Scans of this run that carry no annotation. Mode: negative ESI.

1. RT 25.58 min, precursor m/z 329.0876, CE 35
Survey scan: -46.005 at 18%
high at m/z 148.9931.
mid at m/z 105.0060; 113.0609; 118.9332; 160.8062; 283.0302; 285.0195.
low at m/z 143.1536; 146.8581; 310.8697.

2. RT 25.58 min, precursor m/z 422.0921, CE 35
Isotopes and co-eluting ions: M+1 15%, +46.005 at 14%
high at m/z 335.1039; 336.1830.
low at m/z 172.9752; 211.0554; 260.0883; 261.0014; 308.2897; 405.1574.

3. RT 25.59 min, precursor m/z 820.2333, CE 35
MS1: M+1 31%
high at m/z 397.1535; 597.2167.
mid at m/z 398.0388; 540.4356; 598.2327; 710.8950; 722.5922; 787.3004.
low at m/z 399.4429; 732.2499.

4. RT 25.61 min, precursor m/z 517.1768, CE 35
high at m/z 471.2855.
mid at m/z 499.1504.
low at m/z 365.1188; 397.0663; 431.2916; 455.2548; 480.8141; 485.0151; 496.1968; 497.2460.

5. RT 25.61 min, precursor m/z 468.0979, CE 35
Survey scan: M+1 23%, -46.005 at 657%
high at m/z 338.9055; 376.0739; 422.3113; 431.9337; 458.0807.
mid at m/z 317.2257; 420.3588; 421.1320; 423.4155; 449.3518.

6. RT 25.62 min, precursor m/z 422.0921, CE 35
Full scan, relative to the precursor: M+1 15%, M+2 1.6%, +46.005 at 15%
high at m/z 335.0950; 336.1917.
low at m/z 157.9913; 172.9142; 259.9848; 261.0697; 308.2907.

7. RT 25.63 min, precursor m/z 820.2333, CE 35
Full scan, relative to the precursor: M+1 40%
high at m/z 397.3477; 419.3519; 451.2609; 473.3823; 597.3972; 643.2848; 673.1143; 774.0708; 804.8742.
mid at m/z 445.2199.

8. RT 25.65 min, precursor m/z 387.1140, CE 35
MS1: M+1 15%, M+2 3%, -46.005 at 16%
high at m/z 341.2132.
low at m/z 340.2638.

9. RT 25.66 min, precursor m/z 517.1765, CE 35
high at m/z 471.3203.
mid at m/z 374.0928; 397.1465; 499.2645.
low at m/z 190.0542; 261.1545; 292.9140; 356.1442; 364.9738; 473.3676.

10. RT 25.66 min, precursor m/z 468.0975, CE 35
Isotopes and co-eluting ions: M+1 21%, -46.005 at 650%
high at m/z 381.2307; 420.9399; 422.3069; 424.1224.
mid at m/z 231.8921; 288.3215; 329.1671; 351.0129; 375.1580; 450.2209.

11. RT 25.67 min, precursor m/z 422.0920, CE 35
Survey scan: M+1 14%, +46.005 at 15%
high at m/z 335.1287; 336.1937.
low at m/z 172.9621; 211.1450; 259.9839; 261.0474; 308.2462; 379.2584; 404.9051.

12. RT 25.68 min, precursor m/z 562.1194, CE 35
high at m/z 336.1630; 378.1432.
mid at m/z 207.0722.
low at m/z 225.0893; 305.1525; 408.1851; 451.2521.

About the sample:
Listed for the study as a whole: Petroselinum crispum, blank sample
MS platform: LTQ-FT (Thermo Fisher Scientific)
Sample: treatment: cultivation shelf grown, 34S labeled; tissue: root; organism: Petroselinum crispum; cultivar: Paramount
Data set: LC-MS analysis of parsley
